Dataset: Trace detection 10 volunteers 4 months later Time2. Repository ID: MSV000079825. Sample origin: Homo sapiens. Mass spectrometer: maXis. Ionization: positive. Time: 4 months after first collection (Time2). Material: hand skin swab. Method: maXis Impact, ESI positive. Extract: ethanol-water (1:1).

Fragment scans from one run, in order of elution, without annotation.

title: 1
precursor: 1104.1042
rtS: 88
mz: [177.0252, 177.0570, 181.0838, 183.0989, 184.1038, 355.1652, 381.7264, 492.4917, 501.1508, 543.8364, 568.8981, 572.1497, 579.0540, 614.7545, 698.7706, 708.0235, 750.9790, 767.0055, 767.1984, 769.2836, 771.9078, 772.6158, 790.9511, 814.5489, 819.3442, 851.9692, 884.3964, 906.0115, 922.0344, 932.1543, 943.9899, 944.9644, 946.9844, 955.7503, 976.9521, 1081.3196]
ab: [206, 184, 177, 999, 144, 162, 69, 209, 76, 411, 173, 159, 105, 155, 159, 177, 108, 151, 101, 94, 65, 105, 141, 79, 220, 162, 141, 162, 155, 76, 303, 133, 173, 58, 126, 108]

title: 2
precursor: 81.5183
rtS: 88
mz: [79.0154, 80.0181]
ab: [999, 247]

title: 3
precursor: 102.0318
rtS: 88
mz: [79.0162, 82.0191, 84.9577, 88.0221, 92.0659, 94.9391, 97.0273, 100.0307]
ab: [657, 83, 64, 999, 35, 102, 186, 302]

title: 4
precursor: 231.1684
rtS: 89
mz: [86.0915, 97.9924, 99.0789, 99.9684, 100.9679, 111.0384, 113.9642, 115.0855, 120.0628, 124.9640, 128.9443, 132.0956, 136.0732, 147.0490, 161.0161, 167.0209, 168.0281, 168.0694, 178.9928, 185.1640, 191.0296, 203.0239, 206.9790, 209.0457, 213.0675, 215.0650, 221.0307, 222.8839, 225.0761, 231.1700]
ab: [547, 834, 643, 711, 999, 342, 602, 725, 657, 629, 698, 479, 328, 739, 657, 602, 766, 588, 725, 725, 766, 670, 547, 670, 191, 753, 547, 260, 547, 794]

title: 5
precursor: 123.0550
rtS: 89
mz: [79.0216, 83.0806, 88.0198, 91.0247, 99.0453, 102.0346, 105.0745, 111.0342, 123.0532]
ab: [744, 349, 839, 565, 386, 679, 481, 669, 999]

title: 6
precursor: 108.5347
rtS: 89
mz: [84.4375, 88.0228, 89.5041, 97.5122, 98.5098, 100.0321, 100.5064]
ab: [338, 559, 338, 480, 999, 503, 110]

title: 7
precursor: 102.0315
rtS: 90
mz: [78.9641, 79.0163, 79.0950, 83.0152, 84.9593, 85.0201, 88.0238, 88.0862, 90.9199, 91.0243, 91.1212, 97.0267, 100.0297, 100.1177]
ab: [86, 565, 60, 78, 90, 52, 999, 20, 50, 105, 64, 321, 206, 101]

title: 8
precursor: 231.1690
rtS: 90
mz: [86.0947, 93.0655, 117.9632, 118.0874, 119.0921, 123.1220, 139.0423, 140.9851, 143.0795, 143.9593, 144.9530, 148.9569, 159.9621, 166.8460, 167.1032, 169.0150, 180.9713, 184.1173, 184.9879, 187.1298, 188.9748, 192.0873, 197.0760, 198.0439, 198.1307, 199.0787, 207.1336, 207.9823, 208.0110, 213.0733, 213.1023, 213.1561, 214.0388, 219.1028, 222.0942, 231.1683]
ab: [170, 200, 156, 173, 146, 211, 197, 153, 197, 116, 194, 180, 166, 146, 126, 136, 170, 404, 136, 231, 153, 126, 194, 211, 214, 173, 173, 136, 221, 150, 190, 166, 187, 166, 204, 999]

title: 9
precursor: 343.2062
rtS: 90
mz: [105.0296, 111.9673, 137.0616, 146.0948, 173.0755, 177.1073, 181.0516, 183.0983, 183.2353, 183.8555, 183.9391, 184.1035, 184.1254, 197.9683, 213.0500, 215.1380, 224.0650, 228.1138, 229.1249, 237.0245, 239.0142, 268.0651, 274.0416, 275.0605, 275.8269, 281.1541, 284.0414, 297.0264, 301.1290, 303.1008, 321.1364, 322.0429, 323.0294, 325.0356, 327.1978, 341.2672]
ab: [207, 250, 146, 68, 228, 178, 178, 999, 96, 125, 111, 139, 175, 171, 146, 139, 164, 157, 128, 182, 93, 171, 125, 157, 143, 82, 157, 207, 264, 168, 82, 143, 164, 153, 200, 200]

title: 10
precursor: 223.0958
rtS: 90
mz: [97.9667, 103.0725, 120.0815, 128.9872, 139.0493, 141.9557, 159.9621, 163.0554, 166.0863, 167.1058, 168.0332, 177.1025, 179.1100, 180.0888, 180.1209, 181.0516, 182.9095, 182.9337, 182.9875, 183.0522, 184.0120, 184.0822, 190.0350, 193.0318, 194.0479, 205.1049, 207.0792, 212.0925, 223.0924]
ab: [134, 259, 594, 201, 142, 125, 167, 272, 435, 226, 326, 284, 192, 150, 46, 188, 167, 167, 138, 213, 192, 326, 230, 167, 234, 188, 209, 289, 999]

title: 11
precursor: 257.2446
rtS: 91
mz: [89.0565, 93.0655, 99.0433, 107.0874, 116.0687, 129.1025, 135.1183, 141.0844, 163.1113, 171.0054, 176.1260, 186.9257, 191.9907, 197.0732, 204.1540, 204.9624, 205.2075, 209.1118, 209.9905, 215.0912, 220.2030, 227.0960, 235.0432, 239.1200, 239.1327, 239.1389, 240.0306, 240.1077, 252.0359, 257.2472]
ab: [181, 274, 289, 348, 250, 196, 348, 250, 211, 284, 309, 196, 260, 157, 206, 240, 211, 328, 220, 69, 103, 230, 152, 338, 127, 274, 181, 220, 211, 999]

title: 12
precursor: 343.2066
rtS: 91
mz: [89.0584, 152.0381, 155.9949, 163.0716, 167.0827, 183.0976, 184.0981, 185.1017, 187.1571, 188.0731, 207.0649, 211.0620, 228.1410, 231.1660, 232.0626, 244.0777, 252.1087, 263.9849, 266.0974, 268.8641, 273.0969, 292.8294, 295.8443, 300.0664, 302.8896, 303.0455, 319.1459, 324.9712, 325.1578, 326.1275, 326.9402, 327.1814, 341.2761]
ab: [98, 105, 109, 77, 117, 999, 96, 69, 65, 125, 84, 111, 157, 127, 86, 109, 111, 88, 159, 82, 140, 144, 27, 82, 65, 67, 67, 79, 75, 71, 127, 109, 65]

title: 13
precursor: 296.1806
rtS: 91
mz: [95.0536, 113.0672, 114.0896, 117.0873, 120.0803, 122.9829, 125.0953, 134.0563, 135.0513, 136.0686, 137.0733, 140.0603, 155.0393, 179.0648, 183.0969, 184.1033, 199.0816, 201.1933, 203.1317, 211.0591, 212.0607, 214.9221, 235.0433, 235.1104, 237.1503, 251.0512, 251.1017, 254.1796, 255.0084, 255.0434, 256.0265, 257.2470, 258.7180, 270.0729, 273.9165, 277.0844]
ab: [98, 109, 16, 80, 91, 111, 104, 93, 36, 104, 107, 113, 102, 49, 999, 113, 142, 104, 84, 100, 109, 82, 64, 49, 84, 86, 67, 147, 75, 76, 65, 182, 96, 65, 75, 82]

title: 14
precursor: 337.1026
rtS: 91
mz: [88.9551, 115.0952, 137.0827, 139.0494, 141.0892, 142.9986, 166.0527, 181.0624, 183.1007, 188.0703, 199.0676, 201.0973, 205.1164, 206.0895, 209.1205, 219.0763, 223.0909, 224.0905, 224.9686, 225.1062, 233.9522, 243.0837, 249.0905, 252.0803, 252.9816, 256.8168, 263.0879, 291.1596, 295.1225, 314.1489, 317.1332, 333.2100, 335.1017, 335.2001, 335.2465, 337.0994]
ab: [344, 263, 149, 310, 419, 283, 196, 472, 175, 250, 324, 149, 391, 189, 182, 243, 290, 277, 371, 682, 338, 513, 317, 209, 310, 459, 277, 364, 425, 297, 419, 230, 324, 216, 331, 999]

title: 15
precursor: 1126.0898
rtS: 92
mz: [146.0684, 187.8630, 188.0710, 189.0651, 205.0932, 205.1477, 206.0952, 207.0592, 209.0774, 283.1500, 323.1619, 454.9349, 456.9875, 501.2043, 523.9667, 546.0759, 611.9402, 621.2805, 693.9443, 696.8150, 701.1085, 708.5692, 756.0927, 762.4816, 789.4798, 789.9999, 851.0575, 879.6148, 922.0072, 922.0804, 923.0049, 923.0149, 923.0743, 969.9479, 1016.6874, 1038.0701]
ab: [304, 134, 973, 206, 659, 170, 381, 170, 129, 134, 263, 124, 160, 201, 108, 139, 304, 190, 273, 175, 103, 103, 134, 206, 139, 139, 319, 180, 999, 221, 242, 293, 227, 232, 124, 216]

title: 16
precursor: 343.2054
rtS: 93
mz: [87.9742, 105.0317, 114.0705, 114.0853, 139.0353, 155.9874, 161.0262, 164.0774, 174.0798, 183.0982, 184.0985, 185.1017, 187.1463, 193.0900, 197.0789, 214.1514, 229.1190, 233.0399, 251.1868, 263.1352, 263.3128, 268.0392, 274.9947, 283.2639, 291.1936, 295.1670, 297.0300, 303.9539, 309.1424, 325.0717, 327.2066, 337.0099, 339.6933]
ab: [108, 128, 78, 94, 100, 92, 84, 90, 130, 999, 88, 20, 76, 106, 138, 108, 88, 96, 92, 100, 94, 38, 108, 90, 138, 84, 94, 76, 64, 74, 80, 98, 58]

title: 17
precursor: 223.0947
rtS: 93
mz: [94.0608, 97.9727, 120.0775, 135.0051, 135.0768, 159.9672, 159.9949, 160.9807, 166.0784, 167.0853, 171.1070, 179.1047, 180.1370, 182.9876, 184.1039, 189.8761, 191.0324, 198.9721, 199.9869, 201.0606, 205.0737, 205.1107, 223.0942]
ab: [162, 180, 201, 165, 241, 133, 176, 198, 151, 137, 262, 212, 119, 176, 172, 104, 237, 158, 115, 201, 108, 194, 999]

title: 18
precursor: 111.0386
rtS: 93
mz: [79.0146, 86.9375, 87.0006, 88.0078, 89.0866, 91.0035, 92.0278, 97.0079, 97.0247, 99.0136, 99.9990]
ab: [586, 358, 257, 834, 137, 559, 623, 568, 999, 669, 578]

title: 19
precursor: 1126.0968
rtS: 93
mz: [146.0564, 188.0679, 189.0732, 205.0972, 206.1002, 207.1022, 217.0778, 248.9994, 320.9155, 360.7153, 453.9507, 521.4960, 546.8808, 565.9684, 608.9359, 619.9271, 658.8792, 668.0964, 701.0665, 712.1125, 783.8198, 790.9849, 826.9959, 871.9524, 922.0063, 922.9827, 922.9998, 923.0522, 943.9982, 959.4088, 965.0762, 977.0892, 986.3055, 1005.4801, 1011.0223, 1068.8235]
ab: [185, 716, 392, 999, 352, 134, 91, 145, 164, 167, 214, 200, 127, 127, 218, 127, 247, 116, 109, 149, 131, 160, 116, 142, 498, 145, 120, 142, 160, 153, 164, 116, 116, 94, 113, 127]

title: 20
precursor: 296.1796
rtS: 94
mz: [114.0662, 121.0396, 134.9981, 136.0717, 137.0453, 142.0126, 152.0651, 166.0757, 176.9564, 178.0621, 181.0822, 181.7969, 183.0977, 184.0960, 185.0096, 187.0291, 191.1368, 197.0844, 205.0878, 209.9415, 219.1028, 221.0307, 225.0402, 237.2268, 256.0614, 257.2427, 272.9423, 275.0474, 275.2597, 277.0612, 277.1175, 277.2069, 278.1023, 278.1535, 280.8005, 292.1384]
ab: [120, 100, 133, 102, 139, 131, 97, 114, 100, 93, 131, 75, 999, 232, 129, 139, 97, 166, 122, 89, 141, 133, 97, 97, 93, 114, 118, 95, 112, 75, 83, 104, 116, 122, 151, 122]

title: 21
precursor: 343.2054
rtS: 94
mz: [105.0480, 106.0458, 107.0503, 114.0895, 126.1012, 127.9855, 163.0717, 164.0812, 183.0985, 184.1006, 199.0254, 203.0550, 209.0802, 218.0788, 223.0087, 225.8859, 228.1078, 231.1690, 232.1717, 249.0496, 252.0518, 252.0770, 253.0449, 262.8640, 268.0326, 273.0903, 286.1619, 288.1956, 290.2162, 313.2007, 323.0259, 323.2334, 326.1633, 327.1957, 341.2502]
ab: [77, 66, 22, 32, 78, 91, 141, 96, 999, 83, 38, 62, 93, 83, 62, 64, 64, 21, 93, 34, 22, 115, 83, 74, 96, 85, 72, 86, 69, 98, 21, 70, 69, 56, 48]

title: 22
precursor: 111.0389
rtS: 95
mz: [79.0171, 87.0043, 88.0003, 91.0243, 91.0376, 91.0566, 95.0866, 96.0106, 97.0274, 99.0127, 100.0321, 100.9979, 109.0197, 109.0425]
ab: [170, 305, 266, 327, 349, 109, 270, 236, 576, 999, 192, 140, 297, 183]

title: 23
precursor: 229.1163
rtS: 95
mz: [102.0587, 103.0888, 103.9615, 114.0901, 115.0925, 116.0671, 118.0879, 134.1024, 138.0912, 143.1057, 143.9569, 150.1008, 161.9645, 163.9589, 167.0724, 182.9418, 183.1125, 184.1170, 186.9593, 186.9829, 187.9639, 192.1480, 202.9955, 203.9977, 206.0581, 207.1435, 210.0137, 211.0909, 211.1111, 212.1041, 213.1547, 216.1405, 219.1441, 221.1047, 223.1009, 229.1154]
ab: [213, 186, 224, 182, 258, 433, 406, 205, 186, 251, 182, 167, 171, 163, 201, 179, 999, 209, 289, 167, 270, 209, 186, 209, 201, 254, 171, 254, 273, 194, 216, 182, 190, 213, 186, 448]

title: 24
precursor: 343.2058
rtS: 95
mz: [74.9849, 89.0603, 113.8941, 115.0994, 116.0709, 163.0715, 165.0872, 174.9685, 183.0630, 183.0977, 184.0986, 197.0425, 199.0900, 203.0154, 217.1012, 227.1861, 228.1290, 229.0949, 230.1172, 233.0763, 235.0494, 253.1241, 257.0816, 267.0365, 273.0673, 273.0969, 281.1742, 283.0529, 302.1350, 313.2148, 314.2054, 325.3229, 327.2498, 341.1731, 341.2557, 343.2090]
ab: [97, 84, 62, 76, 73, 157, 83, 92, 69, 999, 189, 75, 92, 76, 86, 100, 65, 92, 70, 73, 59, 72, 62, 101, 100, 72, 76, 73, 67, 64, 78, 64, 81, 76, 95, 62]

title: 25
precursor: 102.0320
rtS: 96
mz: [79.0158, 79.0384, 80.0324, 84.9582, 85.0458, 88.0210, 88.9213, 89.0208, 91.0243, 95.1040, 97.0274, 100.0262]
ab: [999, 83, 78, 156, 83, 952, 89, 170, 92, 159, 267, 156]

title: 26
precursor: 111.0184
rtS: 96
mz: [87.0025, 88.0060, 88.9983, 97.0058, 97.0235, 98.0062, 99.0116, 99.9426, 100.0111, 101.0109, 101.9844, 102.0326, 108.9137]
ab: [825, 767, 755, 511, 999, 883, 639, 465, 581, 871, 488, 732, 441]

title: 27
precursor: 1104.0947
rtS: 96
mz: [174.8842, 181.0865, 182.8288, 183.0011, 183.0979, 183.9689, 184.1091, 185.0773, 253.1051, 267.9935, 454.9561, 455.0113, 541.1016, 673.9684, 687.6151, 710.5731, 771.8360, 772.2231, 779.8130, 789.9832, 922.0164, 922.8082, 940.1008, 943.9786, 943.9880, 946.0170, 987.5872, 993.9518, 1009.9719, 1029.4380, 1037.5508, 1044.6594]
ab: [244, 72, 86, 172, 999, 54, 235, 203, 145, 158, 181, 262, 59, 122, 199, 176, 235, 27, 271, 136, 181, 118, 226, 475, 357, 104, 181, 86, 154, 298, 27, 127]

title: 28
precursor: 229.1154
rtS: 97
mz: [84.0467, 86.0952, 89.0584, 97.0647, 97.0980, 99.9725, 115.0824, 116.0666, 118.0836, 119.9735, 123.0823, 129.0370, 142.9965, 143.9857, 145.9217, 159.9647, 165.0924, 167.1008, 169.0798, 175.1160, 183.1115, 184.0824, 184.1123, 186.1077, 186.9530, 187.9831, 201.0409, 203.0466, 211.1054, 212.0607, 212.1042, 212.9456, 224.0175, 224.0949, 227.0721, 229.1159]
ab: [196, 220, 175, 199, 203, 151, 216, 302, 374, 168, 333, 203, 137, 158, 137, 179, 185, 196, 175, 182, 848, 175, 179, 148, 144, 155, 192, 185, 192, 151, 189, 144, 151, 223, 179, 999]

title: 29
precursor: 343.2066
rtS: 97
mz: [93.0713, 103.0403, 105.0297, 163.0724, 163.0911, 179.0408, 179.0994, 181.0847, 182.8558, 183.0984, 184.1038, 185.0774, 188.0595, 210.9955, 218.0525, 229.0076, 229.1552, 230.1203, 233.0886, 240.1233, 253.1210, 275.1558, 285.1025, 287.0280, 293.2247, 301.9518, 305.2426, 313.0565, 317.0872, 319.8789, 322.0967, 323.2336, 327.0951, 327.2031, 328.8504, 341.2615]
ab: [98, 62, 79, 92, 86, 56, 70, 208, 45, 999, 143, 61, 70, 59, 45, 62, 73, 51, 104, 49, 91, 58, 70, 48, 80, 73, 62, 61, 51, 56, 52, 86, 51, 62, 46, 123]

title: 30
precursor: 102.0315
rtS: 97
mz: [79.0171, 79.0685, 82.0119, 82.8957, 84.9575, 88.0219, 89.0265, 92.0259, 97.0283, 100.0317]
ab: [999, 14, 12, 104, 114, 664, 100, 138, 524, 150]

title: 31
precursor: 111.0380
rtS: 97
mz: [79.0164, 83.0788, 88.0228, 89.0040, 89.0265, 91.0082, 91.0244, 97.0078, 97.0287, 97.8900, 99.8989, 99.9307, 100.0135, 100.0325, 101.0119, 102.0306]
ab: [695, 117, 289, 523, 390, 601, 414, 539, 617, 375, 203, 219, 999, 523, 421, 453]

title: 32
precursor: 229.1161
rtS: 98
mz: [86.1008, 106.1094, 107.0484, 109.0260, 114.0897, 116.0023, 118.0044, 118.0865, 119.0919, 123.0779, 134.0933, 138.0959, 151.0386, 152.9525, 155.0023, 155.1088, 165.9605, 167.0699, 169.0462, 169.0799, 174.9712, 177.0545, 183.1105, 183.1439, 184.1176, 186.9531, 186.9776, 188.0459, 193.0848, 201.1595, 207.0078, 210.1205, 210.1523, 211.1035, 211.1373, 229.1179]
ab: [119, 152, 126, 131, 124, 109, 195, 260, 126, 152, 119, 134, 109, 114, 149, 129, 114, 152, 119, 131, 126, 111, 809, 177, 379, 116, 119, 149, 142, 152, 121, 142, 129, 121, 131, 999]

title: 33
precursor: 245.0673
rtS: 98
mz: [112.0411, 114.0854, 127.0821, 129.0188, 144.0693, 161.9621, 165.9374, 168.1186, 181.0523, 182.0198, 183.1116, 185.8797, 188.0762, 199.0649, 202.8992, 202.9900, 204.0632, 205.0396, 205.0966, 206.0925, 207.1395, 209.1236, 210.1465, 212.0579, 212.1187, 212.1477, 216.0499, 217.0797, 218.0114, 226.1105, 227.0572, 227.8917, 229.1222, 232.0779, 235.0861, 245.0684]
ab: [333, 380, 129, 326, 224, 326, 197, 517, 299, 380, 279, 272, 387, 204, 333, 279, 326, 285, 292, 347, 741, 374, 449, 374, 292, 510, 299, 754, 306, 333, 333, 245, 428, 387, 238, 999]

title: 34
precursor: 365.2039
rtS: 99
mz: [146.0589, 153.0460, 159.0975, 160.0982, 167.0777, 170.0621, 171.0134, 175.0844, 175.9783, 182.0681, 183.0972, 187.0620, 188.0690, 189.0653, 205.0965, 205.1507, 206.1039, 207.0651, 216.9958, 221.1315, 250.0496, 250.1668, 251.0892, 251.1333, 254.1385, 255.1167, 266.2015, 267.0627, 267.1635, 277.0912, 301.1190, 319.1710, 321.1224, 337.2001, 341.6882, 363.2714]
ab: [290, 254, 280, 316, 254, 274, 238, 243, 259, 290, 699, 310, 999, 202, 916, 368, 202, 305, 228, 202, 248, 243, 274, 207, 290, 248, 207, 233, 243, 238, 248, 274, 243, 264, 233, 336]

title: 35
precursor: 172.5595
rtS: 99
mz: [84.9578, 87.0434, 108.0846, 109.0593, 110.9735, 114.0903, 116.0667, 123.0161, 127.9834, 128.0690, 130.9636, 131.0023, 132.0007, 135.1185, 137.0618, 143.9618, 150.0105, 150.9873, 154.9973, 155.1113]
ab: [106, 272, 247, 227, 187, 394, 348, 257, 232, 262, 282, 348, 999, 252, 242, 217, 777, 252, 303, 267]

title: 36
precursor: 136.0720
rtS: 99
mz: [103.9940, 117.9719, 136.0711]
ab: [92, 68, 999]

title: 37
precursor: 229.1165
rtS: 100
mz: [81.0702, 85.0366, 91.0319, 102.9635, 112.0179, 113.9557, 116.0730, 117.0679, 118.0838, 128.9510, 135.0559, 138.0888, 141.9581, 143.9951, 144.0333, 145.9337, 151.0361, 155.0690, 155.1211, 163.9665, 164.9670, 175.0896, 183.1117, 184.1120, 196.1357, 197.0788, 198.1308, 204.9739, 205.0850, 207.1079, 211.0822, 211.1053, 213.0471, 215.0592, 216.0673, 229.1180]
ab: [115, 113, 205, 113, 180, 110, 155, 141, 352, 144, 200, 189, 124, 172, 158, 129, 135, 155, 132, 115, 113, 197, 999, 211, 177, 200, 186, 138, 191, 152, 141, 110, 166, 110, 121, 791]

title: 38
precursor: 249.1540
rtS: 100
mz: [97.0666, 111.0028, 116.0687, 135.0837, 136.0721, 137.0896, 138.9156, 147.1093, 152.0381, 154.0804, 179.0674, 190.0406, 191.9963, 200.0544, 204.9568, 208.9335, 213.0820, 238.1566, 239.0850, 241.9338, 242.0081]
ab: [228, 170, 197, 133, 999, 200, 44, 200, 160, 156, 139, 221, 160, 204, 116, 153, 88, 143, 160, 51, 37]

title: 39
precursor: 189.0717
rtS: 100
mz: [96.0418, 118.0661, 119.0704, 125.9873, 126.0878, 127.0080, 135.0166, 139.8884, 141.0419, 143.9951, 144.0405, 144.0796, 144.1289, 144.9784, 145.0838, 145.8327, 145.9553, 146.0602, 147.0613, 149.9569, 150.9382, 158.0348, 167.0698, 170.0602, 170.0802, 171.0705, 176.9193, 179.0594, 189.0703]
ab: [79, 429, 97, 89, 120, 97, 75, 91, 89, 87, 77, 126, 53, 119, 126, 43, 75, 999, 243, 111, 69, 115, 83, 211, 111, 126, 105, 124, 126]

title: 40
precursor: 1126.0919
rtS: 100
mz: [118.0617, 143.1081, 146.0583, 188.0712, 189.0724, 200.0966, 201.0324, 205.0961, 206.0939, 251.0985, 271.0845, 295.0711, 507.9682, 519.9880, 583.8819, 610.0707, 647.9920, 666.0659, 688.4136, 697.4034, 699.3179, 752.0265, 753.7030, 771.9742, 774.1932, 778.9962, 789.9911, 836.4374, 867.0402, 880.0456, 922.0151, 923.0042, 924.0096, 1038.6343, 1046.6222, 1077.4552]
ab: [78, 80, 107, 611, 78, 105, 124, 999, 102, 74, 67, 89, 70, 83, 70, 107, 70, 72, 104, 107, 159, 100, 81, 78, 80, 120, 78, 87, 85, 68, 278, 102, 94, 120, 80, 120]
